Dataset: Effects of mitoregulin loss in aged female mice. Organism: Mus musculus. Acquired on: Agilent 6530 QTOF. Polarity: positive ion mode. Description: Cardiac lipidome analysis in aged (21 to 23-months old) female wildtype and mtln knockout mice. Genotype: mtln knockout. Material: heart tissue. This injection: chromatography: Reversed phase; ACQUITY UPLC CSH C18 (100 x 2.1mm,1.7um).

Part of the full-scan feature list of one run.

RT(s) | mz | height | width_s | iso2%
848 | 217.104 | 5.3e3 | 18 | -
848 | 992.873 | 4.1e3 | 9 | -
849 | 1006.888 | 1.6e4 | 6 | -
849 | 1046.918 | 8.1e3 | 8 | -
849 | 1060.934 | 5.5e3 | 9 | -
849 | 1032.903 | 5.1e3 | 8 | -
849 | 1092.902 | 4.6e3 | 9 | 42
849 | 991.860 | 3.2e3 | 16 | -
849 | 880.777 | 2.7e4 | 7 | -
849 | 920.867 | 2.4e4 | 6 | -
849 | 841.734 | 3.5e3 | 8 | 29
849 | 1066.888 | 2.9e3 | 9 | -
849 | 846.761 | 2.5e3 | 17 | -
849 | 833.796 | 2.0e3 | 10 | -
850 | 935.861 | 8.0e3 | 4 | -
850 | 832.781 | 3.3e3 | 11 | -
851 | 948.864 | 1.5e4 | 5 | -
851 | 867.749 | 1.4e4 | 9 | 23
851 | 746.743 | 2.9e3 | 6 | -
851 | 1002.857 | 1.9e4 | 12 | -
851 | 911.752 | 4.4e3 | 5 | -
852 | 772.758 | 4.7e3 | 7 | 18
853 | 870.765 | 2.5e3 | 12 | -
854 | 896.773 | 8.5e3 | 9 | -
854 | 750.563 | 4.7e3 | 16 | 20
854 | 344.230 | 4.5e3 | 28 | -
854 | 240.154 | 2.2e3 | 7 | -
854 | 858.793 | 1.1e4 | 6 | -
854 | 647.463 | 4.8e3 | 14 | -
854 | 478.390 | 2.9e3 | 12 | -
855 | 1055.904 | 2.0e4 | 7 | 29
855 | 1143.011 | 1.6e4 | 4 | 38
855 | 1157.026 | 1.3e4 | 4 | 36
855 | 973.764 | 1.0e4 | 10 | 31
855 | 317.146 | 8.5e3 | 6 | -
855 | 118.086 | 6.2e3 | 16 | -
855 | 834.605 | 3.1e3 | 16 | -
855 | 151.096 | 2.6e3 | 15 | -
855 | 391.286 | 2.6e3 | 14 | -
855 | 225.209 | 2.0e3 | 6 | -
856 | 1048.930 | 1.4e4 | 9 | 35
856 | 1028.869 | 1.1e4 | 7 | 34
856 | 1062.947 | 1.0e4 | 5 | 30
856 | 303.130 | 7.1e3 | 9 | -
856 | 764.577 | 6.2e3 | 14 | -
856 | 261.131 | 4.8e3 | 10 | -
856 | 331.161 | 3.2e3 | 6 | -
856 | 548.505 | 3.0e3 | 11 | -
856 | 806.574 | 2.6e3 | 15 | 29
856 | 680.485 | 2.2e3 | 14 | -
856 | 964.842 | 1.9e4 | 11 | -
856 | 983.857 | 9.7e3 | 6 | -
856 | 300.203 | 6.8e3 | 39 | -
856 | 1018.908 | 2.7e3 | 4 | -
857 | 1004.869 | 1.8e4 | 9 | -
859 | 897.734 | 1.3e4 | 6 | -
859 | 856.753 | 1.4e4 | 6 | -
859 | 1690.507 | 7.2e3 | 5 | -
859 | 871.724 | 5.7e3 | 6 | -
861 | 1658.533 | 8.9e3 | 6 | -
861 | 859.785 | 4.1e3 | 6 | -
861 | 356.354 | 2.0e3 | 6 | -
861 | 828.789 | 1.9e3 | 6 | -
861 | 577.524 | 6.2e3 | 6 | -
862 | 603.541 | 6.0e3 | 6 | -
865 | 1071.856 | 2.3e3 | 5 | -
865 | 330.339 | 2.2e3 | 5 | -
867 | 187.058 | 2.0e3 | 10 | -
868 | 966.844 | 1.3e4 | 4 | -
868 | 914.812 | 1.2e4 | 4 | -
868 | 1055.892 | 4.7e3 | 4 | 53
868 | 990.909 | 4.1e3 | 4 | -
868 | 676.675 | 2.9e3 | 4 | -
868 | 358.366 | 2.7e3 | 5 | -
868 | 330.334 | 2.5e3 | 4 | -
868 | 680.477 | 2.4e3 | 4 | -
869 | 940.828 | 2.2e4 | 4 | -
869 | 288.289 | 2.0e4 | 5 | -
869 | 316.320 | 9.2e3 | 5 | -
869 | 1010.899 | 7.0e3 | 4 | -
869 | 1142.994 | 3.9e3 | 4 | -
869 | 1157.013 | 3.1e3 | 4 | -
869 | 391.283 | 2.7e3 | 4 | -
869 | 1020.907 | 2.3e3 | 4 | -
869 | 388.252 | 2.0e3 | 4 | -
869 | 1004.860 | 2.9e4 | 4 | -
869 | 937.843 | 1.3e4 | 4 | -
869 | 1023.910 | 1.2e4 | 4 | -
869 | 1048.920 | 7.4e3 | 4 | -
869 | 300.200 | 6.7e3 | 4 | -
869 | 808.771 | 6.1e3 | 4 | -
869 | 217.105 | 4.9e3 | 22 | -
869 | 1074.937 | 2.4e3 | 4 | -
869 | 995.896 | 2.1e3 | 4 | -
871 | 841.780 | 2.0e3 | 7 | -
871 | 895.786 | 2.7e4 | 6 | 41
871 | 1024.941 | 2.7e4 | 5 | -
871 | 1031.900 | 8.2e3 | 4 | -
871 | 870.775 | 6.9e3 | 4 | -
871 | 836.807 | 5.4e3 | 4 | -
